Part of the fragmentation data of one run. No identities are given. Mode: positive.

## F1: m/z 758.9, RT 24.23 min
- STRONG: 266.9 / 280.9 / 298.5 / 312.6 / 358.5 / 414.8 / 428.7 / 502.7
- WEAK: 264.8 / 282.6 / 284.8 / 297.1 / 299.5 / 313.7 / 344.2 / 354.8 / 357.7 / 359.5 / 372.5 / 429.8 / 461.2 / 503.7

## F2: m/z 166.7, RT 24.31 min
- STRONG: 134.7 / 149.0 / 152.5 / 166.5
- WEAK: 85.3 / 106.9 / 119.9 / 149.6 / 151.6

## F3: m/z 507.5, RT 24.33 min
- STRONG: 238.9 / 273.4 / 289.7 / 319.7 / 334.3 / 337.5 / 350.4 / 351.3 / 352.3 / 357.4 / 368.4 / 382.2 / 394.7 / 395.7 / 396.7 / 438.8 / 442.9 / 451.2 / 451.9 / 455.4 / 497.8
- WEAK: 336.4

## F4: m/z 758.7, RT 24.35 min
- STRONG: 298.5 / 312.6 / 358.4 / 428.8 / 502.9
- WEAK: 264.6 / 267.0 / 269.0 / 281.0 / 282.5 / 296.8 / 297.6 / 325.0 / 342.2 / 344.5 / 354.8 / 357.6 / 372.4 / 414.8 / 432.4 / 502.2 / 740.4

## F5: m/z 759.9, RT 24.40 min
- STRONG: 298.6 / 299.5 / 358.6 / 359.3 / 428.8 / 429.9 / 502.7 / 503.7
- WEAK: 266.8 / 280.9 / 282.0 / 297.9 / 300.5 / 312.5 / 313.1 / 313.9 / 354.7 / 355.8 / 372.8 / 414.9 / 430.9 / 504.8

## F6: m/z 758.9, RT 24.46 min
- STRONG: 281.0 / 298.6 / 312.5 / 358.5 / 428.8 / 502.7
- WEAK: 267.0 / 282.4 / 284.8 / 295.1 / 295.7 / 299.7 / 344.4 / 354.9 / 359.3 / 372.0 / 376.3 / 386.3 / 414.8 / 460.5 / 503.7 / 695.3

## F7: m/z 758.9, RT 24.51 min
- STRONG: 298.0 / 298.6 / 312.5 / 358.4 / 428.8 / 502.7
- WEAK: 249.0 / 264.7 / 266.7 / 281.0 / 282.1 / 282.7 / 296.3 / 299.5 / 354.8 / 372.5 / 414.7 / 415.5 / 429.9 / 503.7 / 534.2 / 564.4

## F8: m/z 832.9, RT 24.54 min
- STRONG: 268.9 / 298.2 / 298.8 / 354.8 / 355.9 / 358.5 / 386.6 / 502.7
- WEAK: 265.2 / 266.9 / 280.8 / 282.8 / 284.6 / 285.9 / 297.3 / 344.7 / 372.3 / 428.8 / 429.6 / 506.3 / 709.1 / 720.9

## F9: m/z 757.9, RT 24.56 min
- STRONG: 298.6 / 312.6 / 358.3 / 428.8 / 502.8
- WEAK: 220.9 / 264.9 / 266.7 / 281.0 / 282.5 / 297.3 / 324.9 / 342.3 / 372.6 / 390.5 / 414.9 / 444.5 / 662.0 / 687.4 / 706.1 / 711.0 / 712.0

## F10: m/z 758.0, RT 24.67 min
- STRONG: 298.6 / 312.7 / 358.7 / 428.8 / 502.8
- WEAK: 220.9 / 265.0 / 266.6 / 269.1 / 279.5 / 282.6 / 284.6 / 297.0 / 297.8 / 340.8 / 341.4 / 357.9 / 415.0 / 445.5 / 645.0 / 652.5 / 662.6

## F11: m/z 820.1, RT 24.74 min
- STRONG: 429.4 / 536.1 / 634.9 / 773.3 / 784.2 / 805.4 / 818.2 / 820.4
- WEAK: 502.4 / 629.0 / 679.4 / 791.4

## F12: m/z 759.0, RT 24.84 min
- STRONG: 298.6 / 299.6 / 358.6 / 428.8 / 502.8
- WEAK: 266.1 / 280.9 / 282.1 / 282.7 / 297.0 / 297.8 / 312.6 / 354.8 / 355.8 / 357.8 / 372.9 / 414.7 / 415.7 / 429.8 / 446.3 / 460.5 / 503.8

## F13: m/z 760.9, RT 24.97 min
- STRONG: 281.1 / 296.8 / 298.6 / 299.7 / 300.5 / 327.1 / 358.8 / 359.8 / 360.6 / 372.6 / 428.9 / 430.3 / 431.0 / 503.8 / 504.8
- WEAK: 266.9 / 284.7 / 313.7 / 325.1 / 358.2 / 429.5 / 502.8

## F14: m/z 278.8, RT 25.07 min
- STRONG: 166.6 / 204.7 / 260.9 / 264.7
- WEAK: 100.7 / 122.7 / 148.9 / 165.0 / 220.2 / 222.9 / 250.8 / 266.6 / 278.5

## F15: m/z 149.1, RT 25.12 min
- STRONG: 116.6 / 121.0 / 134.4 / 148.8
- WEAK: 93.0 / 106.7 / 107.8 / 115.7 / 117.5 / 130.7

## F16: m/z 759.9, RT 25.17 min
- STRONG: 266.7 / 281.1 / 282.0 / 298.5 / 299.6 / 358.4 / 359.7 / 429.7 / 502.8 / 503.7
- WEAK: 268.1 / 282.7 / 300.6 / 312.7 / 313.7 / 344.8 / 359.1 / 414.8 / 415.8 / 428.7 / 504.7 / 647.2

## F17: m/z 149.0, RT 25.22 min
- STRONG: 116.6 / 134.5
- WEAK: 101.8 / 115.4 / 116.0 / 129.9 / 149.0

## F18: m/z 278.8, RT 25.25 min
- STRONG: 149.0 / 166.2 / 166.9 / 204.7 / 252.9 / 260.7 / 264.1 / 276.9
- WEAK: 232.0 / 268.6

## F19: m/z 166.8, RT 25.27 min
- STRONG: 134.3 / 149.0
- WEAK: 108.5 / 119.8 / 121.0 / 137.9 / 163.1

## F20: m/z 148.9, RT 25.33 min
- STRONG: 116.6 / 134.5 / 148.7
- WEAK: 101.8 / 120.5 / 129.7

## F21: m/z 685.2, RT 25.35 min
- STRONG: 355.6 / 357.8 / 358.6 / 359.3 / 372.5 / 428.8 / 429.8 / 573.1 / 603.7 / 604.6 / 685.3
- WEAK: 226.8 / 268.8 / 282.7 / 330.6 / 333.1 / 340.7 / 352.3 / 387.6 / 538.4 / 601.4 / 664.8

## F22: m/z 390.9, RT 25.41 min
- STRONG: 149.0 / 166.7 / 260.4 / 278.7
- WEAK: 112.7 / 163.1

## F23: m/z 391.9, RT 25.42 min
- STRONG: 149.0 / 166.7 / 260.4 / 278.8
- WEAK: 112.6 / 150.0 / 162.9 / 180.7 / 278.1

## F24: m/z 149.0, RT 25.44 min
- STRONG: 116.6 / 120.8 / 129.8 / 134.6 / 149.0
- WEAK: 72.9 / 102.5 / 115.9 / 119.5 / 131.6 / 133.9

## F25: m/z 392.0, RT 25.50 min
- STRONG: 149.0 / 166.8 / 260.6 / 278.7
- WEAK: 112.6 / 149.8 / 163.0 / 180.6 / 259.3 / 259.9 / 277.9

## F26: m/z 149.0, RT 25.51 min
- STRONG: 116.7 / 134.5
- WEAK: 84.9 / 102.0 / 102.8 / 115.9 / 120.8 / 130.0 / 148.7

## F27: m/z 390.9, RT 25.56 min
- STRONG: 149.0 / 166.8 / 278.7
- WEAK: 112.6 / 162.9 / 180.7 / 260.4 / 277.6

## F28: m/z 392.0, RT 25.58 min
- STRONG: 149.0 / 166.7 / 260.4 / 278.7
- WEAK: 112.5 / 162.9 / 167.8 / 180.7 / 279.7

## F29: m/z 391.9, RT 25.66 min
- STRONG: 149.0 / 166.7 / 260.5 / 278.7
- WEAK: 112.6 / 149.9 / 163.0 / 180.7 / 279.6

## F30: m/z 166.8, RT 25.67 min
- STRONG: 119.8 / 148.9 / 152.5
- WEAK: 107.1 / 120.8 / 122.9 / 124.6 / 132.9 / 133.7 / 134.9 / 137.8 / 163.0

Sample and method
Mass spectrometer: LCQ Advantage
Run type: medium control
Treatment: untreated
Data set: Biofilm inhibitor taurolithocholic acid alters colony morphology, specialized metabolism, and virulence of Pseudomonas aeruginosa
